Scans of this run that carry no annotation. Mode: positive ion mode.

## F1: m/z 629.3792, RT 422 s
611.371 [106]
602.958 [27]
268.806 [27]
198.776 [26]
191.108 [26]
189.126 [55]
163.073 [28]
156.101 [999]
147.994 [26]
138.158 [25]

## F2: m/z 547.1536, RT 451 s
547.146 [58]
529.232 [68]
419.239 [999]
401.227 [232]
383.216 [50]
373.232 [71]
357.238 [60]
259.166 [126]
203.104 [113]
183.062 [40]

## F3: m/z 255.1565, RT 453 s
237.165 [482]
237.128 [800]
227.142 [822]
227.106 [730]
213.127 [786]
213.090 [516]
209.132 [999]
209.096 [483]
199.112 [699]
195.118 [592]

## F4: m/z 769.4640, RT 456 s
769.460 [999]
751.449 [41]
710.443 [59]
709.438 [463]
699.329 [11]
691.428 [100]
673.413 [20]
471.197 [11]
413.907 [12]
57.012 [11]

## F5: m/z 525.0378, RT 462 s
525.037 [999]
507.239 [38]
489.215 [37]
476.203 [17]
464.540 [17]
177.126 [19]
173.098 [21]
171.117 [16]
163.111 [18]
121.100 [22]

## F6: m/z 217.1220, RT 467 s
217.123 [999]
199.111 [272]
189.127 [198]
189.091 [37]
175.111 [113]
175.076 [32]
173.132 [68]
171.116 [297]
157.101 [310]
111.044 [210]

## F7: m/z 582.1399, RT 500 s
582.137 [176]
546.161 [999]
528.149 [21]
510.184 [433]
474.208 [102]
456.171 [39]
402.189 [20]
343.090 [20]
330.166 [24]
320.181 [30]

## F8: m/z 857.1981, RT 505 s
695.321 [258]
693.305 [999]
618.513 [40]
599.224 [75]
533.269 [132]
531.252 [310]
519.162 [64]
365.105 [50]
347.094 [71]
184.073 [49]

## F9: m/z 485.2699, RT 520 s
405.238 [42]
285.241 [999]
213.052 [72]
211.206 [17]
201.034 [26]
195.041 [17]
177.030 [24]
139.015 [202]
109.101 [16]
95.085 [19]

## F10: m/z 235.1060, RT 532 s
235.105 [999]
152.042 [24]
151.039 [581]
111.053 [222]

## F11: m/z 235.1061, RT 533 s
235.105 [999]
152.042 [19]
151.039 [480]
111.053 [180]

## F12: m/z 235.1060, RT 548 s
235.106 [999]
217.156 [10]
217.122 [144]
189.127 [14]
179.070 [11]
175.148 [13]
175.111 [17]
175.075 [10]
151.038 [432]
111.053 [153]

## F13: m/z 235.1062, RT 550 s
235.105 [999]
217.158 [10]
217.121 [187]
189.127 [15]
179.069 [18]
175.148 [10]
175.111 [22]
175.076 [10]
151.038 [442]
111.053 [157]

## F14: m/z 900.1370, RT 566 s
738.262 [84]
736.241 [102]
610.351 [65]
608.331 [114]
576.388 [94]
574.371 [833]
572.356 [999]
494.309 [96]
190.106 [69]
184.073 [75]

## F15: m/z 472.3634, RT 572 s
472.361 [999]
341.267 [6]

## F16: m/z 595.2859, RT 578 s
415.223 [230]
353.266 [68]
313.272 [367]
283.018 [412]
265.008 [193]
231.063 [91]
203.053 [80]
185.076 [224]
184.073 [999]
133.102 [63]

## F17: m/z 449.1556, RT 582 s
449.149 [175]
444.148 [950]
426.138 [999]
421.133 [964]
408.127 [120]
403.122 [209]
383.095 [75]
137.060 [49]
125.096 [50]
107.085 [50]

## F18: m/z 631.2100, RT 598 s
631.206 [734]
503.296 [999]
461.287 [62]
459.309 [99]
184.074 [95]
149.096 [52]
135.117 [63]
135.081 [43]
125.060 [42]
109.101 [42]

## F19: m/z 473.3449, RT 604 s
473.340 [999]
473.283 [501]

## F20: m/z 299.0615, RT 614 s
281.189 [999]
281.153 [555]
279.080 [824]
253.158 [853]
243.137 [575]
239.143 [743]
239.106 [604]
197.132 [512]
173.132 [530]
95.085 [513]

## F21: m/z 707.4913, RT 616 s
707.489 [999]
566.549 [107]
506.342 [11]
353.266 [15]
340.321 [16]
283.228 [10]
203.835 [11]
185.075 [11]
184.072 [97]
161.867 [11]

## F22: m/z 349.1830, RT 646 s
349.254 [53]
349.182 [999]
349.070 [232]
349.010 [77]
348.097 [15]
348.056 [17]

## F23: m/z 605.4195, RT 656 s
605.417 [138]
573.247 [232]
545.252 [999]
459.215 [44]
257.189 [47]
255.174 [23]
239.177 [32]
215.179 [38]
213.163 [27]
173.132 [23]

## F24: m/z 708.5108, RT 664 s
663.449 [44]
607.388 [362]
553.332 [23]
551.326 [999]
497.269 [20]
496.266 [23]
495.264 [967]
439.202 [74]
227.200 [21]

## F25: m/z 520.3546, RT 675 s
475.295 [110]
405.217 [999]
335.139 [290]
265.062 [29]

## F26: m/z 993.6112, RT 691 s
993.606 [999]
982.956 [31]
982.415 [25]
735.416 [50]
681.382 [84]
535.321 [188]
481.275 [148]
401.210 [32]
313.237 [71]
147.064 [25]

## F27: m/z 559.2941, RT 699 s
559.292 [999]

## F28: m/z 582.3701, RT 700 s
538.314 [630]
537.311 [999]
468.236 [424]
467.233 [923]
398.158 [129]
397.155 [401]
329.026 [17]
328.080 [31]
327.077 [102]
71.085 [29]

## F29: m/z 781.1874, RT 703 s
781.185 [999]
723.477 [47]
721.475 [70]
673.126 [27]
469.277 [44]
417.881 [29]
331.185 [31]
214.999 [30]
200.794 [31]
84.932 [27]

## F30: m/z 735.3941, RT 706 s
735.391 [999]
708.788 [48]
650.428 [101]
551.814 [48]
327.070 [64]
284.267 [49]
274.298 [45]
250.007 [61]
141.846 [51]
99.072 [56]

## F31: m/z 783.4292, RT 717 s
783.426 [466]
556.221 [219]
555.218 [999]
453.285 [17]
329.026 [43]
307.223 [12]
288.996 [17]
273.179 [100]
270.985 [100]
230.993 [14]

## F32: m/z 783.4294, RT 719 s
783.427 [464]
556.742 [13]
556.222 [235]
555.220 [999]
453.281 [20]
329.028 [47]
288.997 [21]
273.180 [98]
270.985 [105]
230.995 [13]

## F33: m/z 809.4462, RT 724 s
809.442 [768]
581.235 [490]
556.220 [32]
555.219 [999]
411.097 [19]
329.028 [91]
299.196 [91]
288.999 [33]
273.180 [53]
270.985 [129]

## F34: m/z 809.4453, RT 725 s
809.442 [689]
582.236 [42]
581.234 [537]
556.223 [70]
555.219 [999]
329.027 [109]
299.195 [101]
288.994 [49]
273.178 [72]
270.985 [174]

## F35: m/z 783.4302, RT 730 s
783.427 [469]
557.220 [41]
556.222 [250]
555.219 [999]
453.281 [16]
329.027 [47]
288.996 [24]
274.183 [13]
273.179 [101]
270.985 [110]

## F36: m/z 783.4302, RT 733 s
783.426 [438]
557.220 [17]
556.222 [235]
555.219 [999]
453.282 [13]
329.026 [48]
288.995 [19]
274.183 [13]
273.179 [108]
270.985 [108]

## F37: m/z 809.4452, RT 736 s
809.441 [690]
582.236 [129]
581.234 [629]
556.222 [191]
555.218 [999]
329.026 [107]
299.194 [87]
288.994 [31]
273.179 [79]
270.985 [199]

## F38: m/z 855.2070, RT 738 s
855.202 [999]
799.789 [54]
629.412 [220]
618.778 [48]
481.137 [50]
371.220 [154]
297.182 [80]
237.162 [48]
144.882 [69]
86.971 [49]

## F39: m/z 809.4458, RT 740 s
809.442 [790]
582.236 [50]
581.234 [658]
556.222 [73]
555.219 [999]
329.027 [108]
299.195 [94]
288.996 [43]
273.179 [60]
270.985 [195]

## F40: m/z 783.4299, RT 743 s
783.426 [484]
556.222 [173]
555.218 [999]
453.282 [16]
329.027 [48]
307.225 [15]
288.997 [16]
273.179 [97]
270.985 [103]
230.994 [16]

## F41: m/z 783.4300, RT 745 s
783.426 [482]
556.221 [186]
555.218 [999]
453.280 [17]
361.179 [15]
329.027 [37]
288.996 [22]
273.179 [102]
270.985 [102]
230.993 [17]

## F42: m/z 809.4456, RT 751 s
809.441 [781]
581.234 [577]
555.219 [999]
553.201 [29]
329.027 [71]
313.272 [29]
299.195 [93]
273.180 [55]
270.985 [144]
125.106 [26]

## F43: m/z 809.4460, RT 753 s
809.441 [783]
581.234 [623]
555.219 [999]
329.028 [105]
299.194 [81]
288.995 [61]
273.178 [49]
270.984 [158]
125.969 [24]
107.892 [23]

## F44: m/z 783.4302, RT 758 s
783.425 [496]
556.226 [31]
555.219 [999]
522.451 [23]
329.027 [44]
311.256 [28]
286.246 [31]
285.242 [39]
273.179 [88]
270.985 [102]

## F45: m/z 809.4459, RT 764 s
809.441 [924]
581.234 [883]
555.218 [999]
370.900 [20]
329.026 [89]
299.195 [115]
288.994 [29]
273.178 [86]
270.985 [189]
198.973 [27]

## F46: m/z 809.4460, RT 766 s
809.443 [805]
582.235 [32]
581.235 [908]
556.221 [36]
555.219 [999]
329.028 [96]
299.195 [112]
288.998 [44]
273.179 [72]
270.985 [200]

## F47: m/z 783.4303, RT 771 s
783.426 [527]
555.219 [999]
329.027 [48]
312.260 [26]
286.246 [57]
285.240 [56]
273.178 [61]
270.985 [104]
230.994 [29]
198.974 [37]

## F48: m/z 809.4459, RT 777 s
809.440 [838]
581.234 [715]
555.218 [999]
519.065 [35]
516.095 [36]
333.007 [35]
329.026 [82]
299.194 [136]
273.179 [73]
270.984 [181]

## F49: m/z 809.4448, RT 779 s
809.441 [976]
581.233 [857]
555.218 [999]
438.463 [41]
329.025 [140]
299.193 [105]
273.178 [83]
270.986 [159]
183.927 [44]
115.113 [42]

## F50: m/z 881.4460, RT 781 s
881.442 [622]
606.232 [39]
605.234 [670]
604.220 [72]
603.218 [999]
329.026 [163]
323.194 [150]
321.179 [134]
288.995 [52]
270.985 [252]

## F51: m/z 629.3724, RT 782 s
629.370 [999]

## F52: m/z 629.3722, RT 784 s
629.370 [999]

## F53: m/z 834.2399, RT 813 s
359.027 [534]
357.067 [439]
356.071 [356]
355.069 [842]
301.058 [486]
300.063 [362]
299.061 [999]
239.094 [835]
167.055 [619]
91.057 [314]

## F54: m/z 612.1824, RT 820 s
357.066 [999]
356.069 [378]
355.068 [623]
301.058 [337]
299.060 [389]
285.008 [219]
241.091 [282]
239.094 [603]
167.055 [311]
91.057 [439]

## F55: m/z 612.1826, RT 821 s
375.077 [197]
357.067 [999]
356.069 [371]
355.069 [601]
301.058 [335]
299.061 [380]
241.091 [270]
239.094 [556]
167.055 [308]
91.057 [424]

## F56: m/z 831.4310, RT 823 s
831.426 [755]
609.687 [23]
603.218 [653]
555.219 [999]
329.027 [92]
321.177 [103]
288.995 [38]
273.179 [75]
270.985 [172]
230.994 [30]

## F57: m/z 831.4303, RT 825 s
831.423 [689]
603.218 [629]
579.354 [33]
555.218 [999]
453.215 [40]
329.028 [139]
321.179 [124]
288.995 [42]
273.178 [97]
270.985 [176]

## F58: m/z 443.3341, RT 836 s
443.338 [999]
431.995 [62]
290.245 [157]
222.991 [40]
127.124 [33]
68.936 [32]
65.939 [33]
50.949 [41]

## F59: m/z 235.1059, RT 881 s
235.106 [999]
217.120 [43]
217.085 [29]
207.054 [30]
189.091 [30]
175.112 [29]
175.075 [36]
161.096 [32]
151.038 [494]
111.053 [167]

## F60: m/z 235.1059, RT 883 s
235.106 [999]
217.121 [56]
217.084 [39]
189.128 [36]
189.091 [37]
175.112 [37]
175.075 [29]
151.075 [21]
151.038 [493]
111.053 [180]

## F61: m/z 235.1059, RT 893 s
235.107 [999]
217.121 [48]
217.085 [37]
193.123 [29]
189.127 [40]
189.091 [30]
175.112 [37]
175.076 [35]
151.038 [505]
111.053 [155]

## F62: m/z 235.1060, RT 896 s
235.104 [999]
217.121 [39]
217.084 [52]
207.053 [45]
189.126 [41]
179.105 [32]
175.111 [48]
175.075 [47]
151.038 [500]
111.053 [197]

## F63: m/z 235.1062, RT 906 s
235.105 [999]
217.121 [50]
217.084 [42]
193.121 [60]
189.128 [62]
189.089 [49]
179.105 [46]
175.075 [59]
151.038 [487]
111.053 [191]

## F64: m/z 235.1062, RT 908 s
235.105 [999]
217.122 [73]
217.085 [46]
207.101 [44]
189.090 [47]
179.106 [57]
175.111 [46]
175.075 [60]
151.038 [467]
111.053 [189]

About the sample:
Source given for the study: environmental samples
Mass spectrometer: LTQ Orbitrap Elite
Sample: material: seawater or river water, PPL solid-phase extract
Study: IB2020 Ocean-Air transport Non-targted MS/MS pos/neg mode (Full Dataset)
